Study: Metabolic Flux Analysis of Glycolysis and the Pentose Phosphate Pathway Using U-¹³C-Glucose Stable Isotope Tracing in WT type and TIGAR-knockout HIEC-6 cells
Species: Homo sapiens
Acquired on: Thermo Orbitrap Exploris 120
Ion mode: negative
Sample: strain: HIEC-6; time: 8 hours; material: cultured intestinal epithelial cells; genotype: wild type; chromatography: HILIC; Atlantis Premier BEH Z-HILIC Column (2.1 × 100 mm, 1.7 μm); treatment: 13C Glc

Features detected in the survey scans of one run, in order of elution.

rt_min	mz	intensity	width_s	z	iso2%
3.89	500.171	3.3e5	4	-	-
3.89	515.142	1.4e6	4	-	-
3.89	331.983	1.1e6	4	-	-
3.89	789.201	7.4e5	4	1	31
3.89	255.233	6.7e5	28	-	-
3.89	92.034	4.4e5	11	-	-
3.89	168.989	4.1e5	9	-	-
3.89	155.046	2.4e5	2	-	-
3.89	758.255	2.4e5	3	-	-
3.89	611.123	2.3e5	4	-	-
3.89	341.969	2.3e5	3	-	-
3.89	134.047	2.0e5	9	-	-
3.89	775.202	2.0e5	3	-	-
3.89	253.144	1.9e5	4	-	-
3.89	436.033	1.8e5	2	-	-
3.90	569.088	1.4e6	4	-	-
3.90	595.149	3.9e5	4	-	-
3.90	531.110	3.7e5	3	-	-
3.90	775.224	3.4e5	3	-	-
3.90	735.271	2.7e5	2	-	-
3.90	143.916	2.0e5	2	-	-
3.90	146.863	1.6e5	2	-	-
3.90	354.030	8.7e5	4	-	-
3.90	335.022	4.5e5	3	-	-
3.90	243.047	3.3e5	3	-	-
3.90	237.338	3.2e5	3	-	-
3.90	88.040	2.3e5	4	-	-
3.90	511.219	2.1e5	2	-	-
3.90	302.941	1.8e5	5	-	-
3.91	173.057	1.7e6	3	1	-
3.91	79.956	1.3e6	3	-	-
3.91	773.226	9.9e5	4	-	-
3.91	79.957	9.7e5	3	-	-
3.91	99.926	3.7e5	9	-	-
3.91	330.989	3.6e5	4	-	-
3.91	516.146	3.5e5	4	-	-
3.91	494.193	2.8e5	2	-	-
3.91	235.076	2.3e5	2	-	-
3.91	237.306	2.3e5	3	-	-
3.91	504.050	2.1e5	2	-	-
3.91	336.072	2.1e5	4	-	-
3.91	1027.299	1.8e5	4	-	-
3.91	977.147	1.7e5	3	-	-
3.91	201.071	1.4e6	3	1	22
3.91	353.032	7.9e5	4	-	-
3.91	85.579	4.0e5	2	-	-
3.91	411.155	3.9e5	2	-	-
3.91	355.028	3.8e5	4	-	-
3.91	572.077	3.2e5	4	-	-
3.91	236.845	2.8e5	4	-	-
3.91	136.007	2.1e5	3	-	-
3.92	447.176	1.0e6	2	-	-
3.92	272.982	4.4e5	3	-	-
3.92	706.172	2.6e5	3	-	-
3.92	127.051	2.6e5	2	-	-
3.92	235.979	2.6e5	1	-	-
3.92	606.979	2.4e5	3	-	-
3.92	281.098	2.4e5	1	-	-
3.92	217.854	2.2e5	5	-	-
3.92	370.923	1.6e5	2	-	-
3.92	209.077	1.5e6	2	-	-
3.92	108.029	9.7e5	3	-	-
3.92	499.178	4.2e5	4	-	-
3.92	1011.324	3.4e5	3	-	-
3.92	240.099	2.6e5	3	-	-
3.92	309.002	2.2e5	2	-	-
3.93	532.108	6.8e5	4	-	-
3.93	757.252	6.6e5	3	-	-
3.93	165.051	6.3e5	2	-	-
3.93	85.579	4.2e5	1	-	-
3.93	85.468	2.6e5	3	-	-
3.93	468.196	2.2e5	2	-	-
3.93	368.963	1.3e6	4	-	-
3.93	209.155	3.7e5	5	-	-
3.93	567.086	3.6e5	4	-	-
3.93	650.044	2.3e5	2	-	-
3.94	82.954	6.4e5	1	-	-
3.94	392.982	3.6e5	5	-	-
3.94	774.229	3.1e5	4	-	-
3.94	1033.306	3.1e5	4	-	-
3.94	143.916	1.7e5	3	-	-
3.94	192.856	1.7e5	2	-	-
3.94	436.033	1.7e5	3	-	-
3.94	216.854	9.2e5	2	-	-
3.94	194.906	5.8e5	1	-	-
3.94	283.264	2.7e5	28	-	-
3.94	620.234	4.8e5	1	-	-
3.94	146.863	2.6e5	2	-	-
3.94	300.944	2.6e5	5	-	-
3.94	579.208	1.8e5	2	-	-
3.94	571.105	1.7e5	1	-	-
3.95	144.866	3.4e5	3	-	-
3.95	190.859	2.5e5	5	-	-
3.95	235.979	2.5e5	5	-	-
3.95	295.050	1.5e6	2	1	34
3.95	322.069	1.4e6	2	1	5
3.95	167.834	1.4e6	3	-	-
3.95	135.895	1.2e6	7	1	30
3.95	170.833	6.1e5	4	-	-
3.95	159.939	5.2e5	9	-	-
3.95	132.900	5.1e5	7	-	-
3.95	311.024	4.7e5	3	1	42
3.95	172.830	3.7e5	4	-	-
3.95	338.043	2.9e5	2	-	-
3.95	169.831	1.6e5	3	-	-
3.95	174.829	1.6e5	3	-	-
3.96	236.971	1.6e6	27	-	-
3.96	168.836	3.8e5	4	-	-
3.96	162.842	2.3e5	3	-	-
3.97	164.840	1.8e5	3	-	-
3.97	304.979	1.7e5	4	-	-
3.98	255.065	4.4e5	3	1	7
3.98	187.885	2.6e5	3	-	-
3.98	189.882	1.8e5	2	-	-
3.99	238.969	2.7e5	26	-	-
3.99	210.931	2.1e5	4	-	-
3.99	94.925	2.0e5	3	-	-
3.99	195.906	7.5e5	3	1	-
3.99	92.928	3.6e5	4	-	-
3.99	118.970	3.1e5	3	-	-
3.99	176.895	1.9e5	4	-	-
4.00	160.936	1.1e6	1	-	-
4.00	117.929	1.1e6	4	1	-
4.00	236.953	4.6e5	3	-	-
4.00	114.934	4.4e5	4	-	-
4.00	223.020	4.0e5	1	-	-
4.00	98.949	3.2e5	2	-	-
4.00	192.911	2.7e5	3	-	-
4.00	272.883	2.6e5	1	-	-
4.00	142.925	2.5e5	1	-	-
4.00	139.043	1.7e5	1	-	-
4.01	649.009	1.6e6	1	-	-
4.01	567.006	1.4e6	1	-	-
4.01	731.012	9.3e5	1	-	-
4.01	562.988	8.5e5	2	-	-
4.01	645.989	7.0e5	3	-	-
4.01	201.026	6.1e5	23	-	-
4.01	492.990	6.0e5	1	-	-
4.01	485.003	5.7e5	1	-	-
4.01	509.021	5.3e5	2	-	-
4.01	400.977	3.3e5	1	-	-
4.01	427.018	3.1e5	1	-	-
4.02	701.023	1.2e6	4	-	-
4.02	727.992	8.1e5	4	-	-
4.02	644.991	6.3e5	1	-	-
4.02	316.979	6.2e5	2	-	-
4.02	482.979	4.4e5	1	-	-
4.02	740.002	4.3e5	1	-	-
4.02	446.982	1.5e6	4	-	-
4.02	528.985	1.4e6	5	-	-
4.02	373.011	1.3e6	4	-	-
4.02	223.013	9.8e5	1	-	-
4.02	774.000	6.8e5	1	-	-
4.03	855.000	1.4e6	3	-	-
4.03	398.982	8.1e5	3	-	-
4.03	114.949	6.2e5	2	-	-
4.03	282.976	1.8e6	4	-	-
4.03	692.991	1.3e6	2	-	-
4.03	291.007	1.3e6	4	-	-
4.03	178.761	6.1e5	7	-	-
4.03	200.973	5.8e5	2	-	-
4.03	97.784	5.4e5	10	-	-
4.03	158.260	4.9e5	2	-	-
4.03	808.997	4.0e5	2	-	-
4.03	387.039	1.4e6	5	-	-
4.03	619.019	1.4e6	7	-	-
4.03	1043.552	1.2e6	5	-	-
4.03	96.757	7.0e5	3	-	-
4.04	455.013	1.0e6	2	-	-
4.04	76.256	7.1e5	2	-	-
4.04	127.001	1.2e6	5	-	-
4.04	691.997	1.0e6	5	-	-
4.04	937.003	8.6e5	2	-	-
4.04	783.026	7.3e5	2	-	-
4.05	527.991	9.4e5	4	-	-
4.05	203.074	9.1e5	5	-	-
4.05	106.784	1.3e6	9	-	-
4.06	944.036	8.1e5	2	-	-
4.07	908.071	1.6e6	3	-	-
4.07	288.014	1.3e6	2	-	-
4.07	990.073	9.6e5	2	-	-
4.07	88.672	8.8e5	10	-	-
4.07	126.003	8.5e5	2	-	-
4.07	137.759	6.1e5	4	-	-
4.07	633.001	1.6e6	10	-	-
4.07	920.547	1.6e6	8	-	-
4.07	252.047	1.6e6	2	-	-
4.07	469.012	1.6e6	8	-	-
4.07	973.529	1.3e6	4	-	-
4.07	390.034	8.2e5	14	-	-
4.07	117.258	5.5e5	11	-	-
4.08	76.256	7.2e5	3	-	-
4.08	606.985	8.5e5	10	-	-
4.08	417.055	6.0e5	2	-	-
4.08	636.043	1.7e6	11	-	-
4.09	921.048	4.8e5	4	-	-
4.10	1003.051	1.7e6	8	-	-
4.10	387.013	1.7e6	4	-	-
4.10	137.759	6.3e5	4	-	-
4.10	124.002	8.7e5	6	-	-
4.10	305.039	8.2e5	4	-	-
4.10	76.256	7.2e5	3	-	-
4.11	387.042	1.8e6	5	-	-
4.11	882.052	7.3e5	9	-	-
4.11	158.260	5.8e5	9	-	-
4.11	482.986	5.0e5	2	-	-
4.12	856.078	1.7e6	3	-	-
4.12	96.757	5.3e5	3	-	-
4.13	259.091	1.7e6	3	-	-
4.13	938.082	9.8e5	4	-	-
4.13	209.004	5.3e5	3	-	-
4.14	740.003	8.7e5	5	-	-
4.14	387.005	6.8e5	2	-	-
4.14	480.001	6.4e5	5	-	-
4.14	316.979	6.1e5	2	-	-
4.14	611.072	1.1e6	3	-	-
4.14	1020.084	8.2e5	3	-	-
4.14	96.757	5.1e5	2	-	-
4.14	137.759	5.1e5	5	-	-
4.15	305.014	1.5e6	4	-	-
4.15	537.017	1.4e6	2	-	-
4.15	891.025	7.9e5	5	1	-
4.15	591.024	7.4e5	4	-	-
4.15	79.561	1.4e6	5	-	-
4.15	1045.056	5.9e5	5	-	-
4.15	99.006	3.9e5	8	-	-
4.16	932.027	1.5e6	5	-	-
4.16	986.011	1.0e6	12	-	-
4.16	633.079	4.3e5	2	-	-
4.17	715.005	5.3e5	2	-	-
4.17	1014.530	1.5e6	1	-	-
4.17	973.028	1.5e6	4	-	-
4.17	469.051	1.2e6	2	-	-
4.17	76.256	6.2e5	6	-	-
4.18	932.528	1.0e6	2	-	-
4.18	850.024	6.3e5	4	-	-
4.19	1014.029	1.4e6	8	-	-
4.19	822.006	9.0e5	8	-	-
4.19	427.019	8.0e5	11	-	-
4.19	124.002	5.8e5	4	-	-
4.19	143.023	4.1e5	2	-	-
4.19	305.035	1.5e6	6	-	-
4.19	117.258	3.7e5	4	-	-
4.20	492.990	1.2e6	13	-	-
4.21	96.757	4.1e5	3	-	-
4.21	447.035	3.9e5	9	-	-
4.21	82.003	3.2e5	4	-	-
4.21	305.012	1.3e6	4	-	-
4.22	116.972	1.6e6	3	-	-
4.22	904.009	1.1e6	5	-	-
4.22	482.987	6.5e5	9	-	-
4.22	305.014	1.4e6	2	-	-
4.22	410.987	1.3e6	4	-	-
4.22	1027.013	3.7e5	2	-	-
4.22	591.025	5.3e5	4	-	-
4.22	263.012	5.2e5	3	-	-
4.22	610.988	4.8e5	2	-	-
4.22	646.989	3.5e5	6	-	-
4.23	319.095	3.0e5	3	-	-
4.23	905.011	2.9e5	4	-	-
4.23	650.013	2.5e5	4	-	-
4.23	726.994	4.6e5	5	-	-
4.23	168.989	4.4e5	4	-	-
4.23	693.076	3.9e5	3	-	-
4.23	606.994	3.2e5	4	-	-
4.23	997.491	2.5e5	4	-	-
4.23	480.001	2.4e5	5	-	-
4.24	509.022	1.2e6	9	-	-
4.24	731.012	9.0e5	12	-	-
4.24	944.007	8.6e5	4	2	-
4.24	728.992	4.6e5	3	-	-
4.24	1026.511	4.5e5	5	-	-
4.24	903.507	4.2e5	3	-	-
4.24	1015.032	4.1e5	2	-	-
4.24	775.079	3.1e5	1	-	-
4.24	317.977	1.8e6	14	-	-
4.24	387.043	7.2e5	3	-	-
4.24	985.510	5.7e5	5	-	-
4.24	932.528	4.8e5	3	-	-
4.24	387.005	3.4e5	2	-	-
4.25	345.015	8.4e5	14	-	-
4.25	823.008	3.0e5	4	-	-
4.25	130.087	2.8e5	2	-	-
4.25	493.994	1.9e5	3	-	-
4.25	933.029	1.7e5	2	-	-
4.25	271.070	6.4e5	2	-	-
4.26	649.009	9.7e5	11	-	-
4.26	727.992	7.4e5	12	-	-
4.26	1026.010	7.2e5	7	-	-
4.26	809.996	4.3e5	5	-	-
4.26	400.977	3.2e5	7	-	-
4.26	143.991	2.0e5	1	-	-
4.26	82.112	1.7e5	4	-	-
4.26	91.223	1.7e5	5	-	-
4.26	563.986	1.5e6	9	-	-
4.26	562.988	1.0e6	4	-	-
4.26	645.989	9.5e5	7	-	-
4.26	567.006	9.4e5	13	1	-
4.26	644.991	7.5e5	6	-	-
4.26	862.004	6.2e5	4	2	-
4.26	780.001	5.7e5	2	-	-
4.26	485.003	4.5e5	11	-	-
4.26	855.000	3.4e5	4	-	-
4.26	821.504	3.3e5	2	-	-
4.26	832.959	2.6e5	6	-	-
4.26	987.013	2.3e5	2	-	-
4.27	398.982	9.1e5	11	-	-
4.27	223.028	5.0e5	2	-	-
4.27	365.031	2.8e5	4	-	-
4.27	692.992	2.2e5	2	-	-
4.27	529.070	2.1e5	4	-	-
4.27	316.979	6.9e5	12	-	-
4.27	914.986	5.5e5	5	2	-
4.27	955.988	4.3e5	5	-	-
4.27	318.980	1.8e5	6	-	-
4.27	564.985	2.8e5	5	-	-
4.27	1037.990	2.8e5	3	-	-
4.27	1045.056	2.1e5	3	-	-
4.27	527.991	1.6e5	4	-	-
4.28	996.989	3.7e5	7	-	-
4.28	780.503	2.2e5	3	-	-
4.28	751.482	2.0e5	6	-	-
4.28	968.469	2.0e5	2	-	-
4.28	750.956	1.8e5	4	-	-
4.28	873.985	6.1e5	2	-	-
4.28	750.980	5.0e5	3	-	-
4.28	403.000	2.7e5	2	-	-
4.28	833.485	2.6e5	8	-	-
4.28	797.066	1.9e5	3	-	-
4.28	446.982	1.9e5	4	-	-
4.29	1008.969	5.4e5	7	1	-
4.29	977.021	2.7e5	3	-	-
4.29	791.982	4.9e5	7	-	-
4.29	844.964	4.0e5	9	-	-
4.29	235.979	2.1e5	2	-	-
4.30	926.967	4.6e5	8	-	-
4.30	223.013	2.6e5	4	-	-
4.30	937.002	1.7e5	4	-	-
4.30	423.112	1.3e6	3	1	-
4.30	832.983	5.0e5	6	-	-
4.30	967.968	3.6e5	6	-	-
4.30	218.958	2.7e5	14	-	-
4.31	505.115	2.9e5	3	-	-
4.31	483.133	2.8e5	2	-	-
4.31	116.072	2.1e5	4	-	-
4.31	1020.951	2.0e5	2	-	-
4.31	641.090	1.7e5	4	-	-
4.31	956.489	3.7e5	5	-	-
4.31	984.069	2.5e5	4	-	-
4.31	833.957	2.5e5	11	1	-
4.32	885.965	2.9e5	7	-	-
4.32	803.962	2.2e5	7	-	-
4.32	732.016	2.1e5	5	-	-
4.32	821.504	1.9e5	2	-	-
4.32	191.984	6.9e5	14	-	-
4.33	141.014	6.3e5	4	-	-
4.33	238.969	3.0e5	12	-	-
4.33	979.948	1.8e5	2	-	-
4.34	738.060	9.8e5	5	1	-
4.34	143.021	7.7e5	4	-	-
4.34	820.063	7.0e5	5	1	-
4.34	778.992	2.1e5	8	-	-
4.34	112.922	1.7e5	9	-	-
4.34	320.997	1.7e5	2	-	-
4.34	844.024	1.8e5	5	-	-
4.35	236.971	1.6e6	14	-	-
4.35	492.051	1.5e6	6	1	5
4.35	574.054	1.2e6	5	1	-
4.35	656.057	1.2e6	5	1	-
4.35	902.066	3.7e5	5	-	-
4.35	166.034	3.2e5	4	-	-
4.35	143.991	2.6e5	7	-	-
4.35	387.045	2.1e5	2	-	-
4.35	696.989	1.9e5	11	-	-
4.36	410.048	1.0e6	6	1	-
4.36	328.045	5.3e5	6	-	-
4.36	195.061	1.7e5	2	-	-
4.36	709.979	2.1e5	7	-	-
4.36	614.986	1.7e5	10	-	-
4.36	340.998	1.6e5	3	-	-
4.36	200.054	1.3e6	1	-	-
4.36	762.961	2.2e5	9	-	-
4.36	762.021	1.8e5	4	-	-
4.37	116.929	1.3e6	2	-	-
4.37	158.939	1.1e6	1	-	-
4.37	351.067	5.3e5	4	-	-
4.37	100.040	4.8e5	5	-	-
4.38	119.017	1.0e6	5	-	-
4.39	305.079	5.2e5	4	-	-
4.39	249.016	3.8e5	4	-	-
4.39	335.148	2.6e5	5	-	-
4.39	166.984	2.0e5	5	-	-
4.39	246.110	1.7e5	3	-	-
4.39	319.095	1.7e5	5	-	-
4.40	74.025	6.6e5	7	-	-
4.40	116.972	5.5e5	2	-	-
4.40	89.024	3.1e5	7	-	-
4.40	208.119	2.8e5	5	-	-
4.40	668.952	2.2e5	5	-	-
4.40	216.099	1.9e5	3	-	-
